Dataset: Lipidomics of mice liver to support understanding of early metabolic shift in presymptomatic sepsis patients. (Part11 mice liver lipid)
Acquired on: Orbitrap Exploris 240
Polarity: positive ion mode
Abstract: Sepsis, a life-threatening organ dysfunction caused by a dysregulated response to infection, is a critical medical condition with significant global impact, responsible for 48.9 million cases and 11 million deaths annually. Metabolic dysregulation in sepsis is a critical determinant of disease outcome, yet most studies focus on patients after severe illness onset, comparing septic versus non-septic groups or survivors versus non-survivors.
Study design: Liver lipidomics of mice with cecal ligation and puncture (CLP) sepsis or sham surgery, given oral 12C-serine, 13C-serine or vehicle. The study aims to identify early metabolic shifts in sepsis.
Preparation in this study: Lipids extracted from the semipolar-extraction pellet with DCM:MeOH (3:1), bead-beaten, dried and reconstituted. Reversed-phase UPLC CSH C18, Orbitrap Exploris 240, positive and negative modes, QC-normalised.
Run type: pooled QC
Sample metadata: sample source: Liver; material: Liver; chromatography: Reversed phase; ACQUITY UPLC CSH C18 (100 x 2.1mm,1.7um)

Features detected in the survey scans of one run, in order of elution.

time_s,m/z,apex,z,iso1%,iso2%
106,355.070,1.3e6,1,28,16
109,382.368,1.1e6,1,25,3
109,521.118,7.1e5,1,49,27
109,373.081,6.3e5,1,29,18
109,358.368,5.7e5,1,24,-
109,584.187,4.0e5,1,50,31
109,556.155,3.6e5,1,44,30
110,300.290,5.2e5,1,21,-
112,523.097,4.9e6,1,48,31
112,568.156,1.9e6,1,45,32
112,540.124,1.4e6,1,44,-
112,505.087,1.1e6,1,48,33
112,561.053,5.0e5,1,46,36
112,582.171,3.3e5,1,54,-
114,546.353,1.2e6,1,24,5
114,427.303,5.9e5,1,31,-
114,608.324,5.3e5,1,36,8
114,662.322,5.0e5,1,38,-
118,523.098,2.7e6,1,54,-
119,248.059,4.0e6,-,-,-
119,580.192,3.9e6,-,-,-
119,268.978,3.0e6,-,-,-
119,267.000,2.0e6,-,-,-
119,207.033,1.9e6,-,-,-
120,227.022,4.5e6,-,-,-
120,226.042,2.8e6,-,-,-
120,227.451,2.7e6,-,-,-
120,610.238,2.0e6,-,-,-
120,429.089,2.0e6,-,-,-
121,581.188,3.5e6,-,-,-
123,284.331,3.2e6,-,-,-
124,285.221,3.6e5,-,-,-
125,523.098,2.0e6,1,48,-
125,540.123,1.8e6,1,46,32
125,568.156,8.1e5,1,51,-
125,214.917,4.8e5,-,-,-
125,561.053,4.1e5,-,-,-
125,614.143,2.8e6,1,57,-
125,597.116,1.6e6,1,55,38
126,224.128,9.4e5,-,-,-
128,360.363,3.5e5,-,-,-
129,728.622,5.8e5,-,-,-
129,567.176,3.4e5,-,-,-
129,473.196,3.1e5,-,-,-
129,415.237,3.8e6,1,24,2
129,707.503,2.5e6,1,45,17
129,331.284,7.3e5,1,18,-
129,499.189,6.8e5,-,-,-
129,401.247,5.1e5,-,-,-
129,399.259,4.4e5,1,40,-
129,525.375,3.7e5,-,-,-
129,791.454,3.4e5,1,45,-
129,762.505,3.4e5,-,-,-
129,545.195,3.3e5,1,25,-
130,685.577,2.4e6,-,-,-
130,713.511,1.2e6,1,34,-
130,685.520,1.1e6,1,31,-
130,313.274,1.0e6,1,24,-
130,373.081,8.8e5,1,25,24
130,735.485,8.6e5,1,38,39
130,797.475,7.3e5,1,51,-
130,480.157,6.8e5,-,-,-
130,712.590,5.6e5,-,-,-
130,371.240,5.1e5,1,27,-
130,706.507,5.1e5,-,-,-
130,683.543,4.9e5,1,56,-
130,515.396,4.3e5,-,-,-
130,729.536,4.1e5,1,56,-
130,769.471,4.1e5,-,-,-
130,538.387,4.0e5,-,-,-
130,669.156,3.9e5,1,62,41
130,875.471,3.4e5,1,33,-
130,690.474,3.2e5,-,-,-
131,447.099,3.3e6,1,35,22
131,690.533,2.3e6,-,-,-
131,483.226,1.2e6,1,36,-
131,429.089,1.1e6,1,33,31
131,241.074,4.7e5,-,-,-
131,714.605,2.8e6,1,40,-
131,533.280,1.9e6,1,46,9
131,742.637,1.4e6,1,49,-
132,597.116,1.5e6,1,61,39
132,616.142,1.2e6,1,45,-
132,408.308,4.5e5,-,-,-
133,431.384,1.3e6,1,25,-
133,228.196,7.9e5,1,18,-
133,459.416,6.9e5,1,31,-
133,642.174,4.6e5,1,47,47
133,445.400,4.0e5,-,-,-
134,476.217,5.0e6,1,40,20
134,448.185,3.7e6,1,32,19
134,505.087,1.2e6,1,46,30
134,375.094,1.1e6,1,20,-
134,431.159,5.7e5,1,39,32
134,490.232,4.6e5,1,35,-
134,617.399,5.0e5,1,50,-
135,690.141,2.8e6,1,62,54
135,718.172,1.9e6,1,54,48
135,732.188,4.1e5,-,-,-
135,733.188,3.2e5,1,59,-
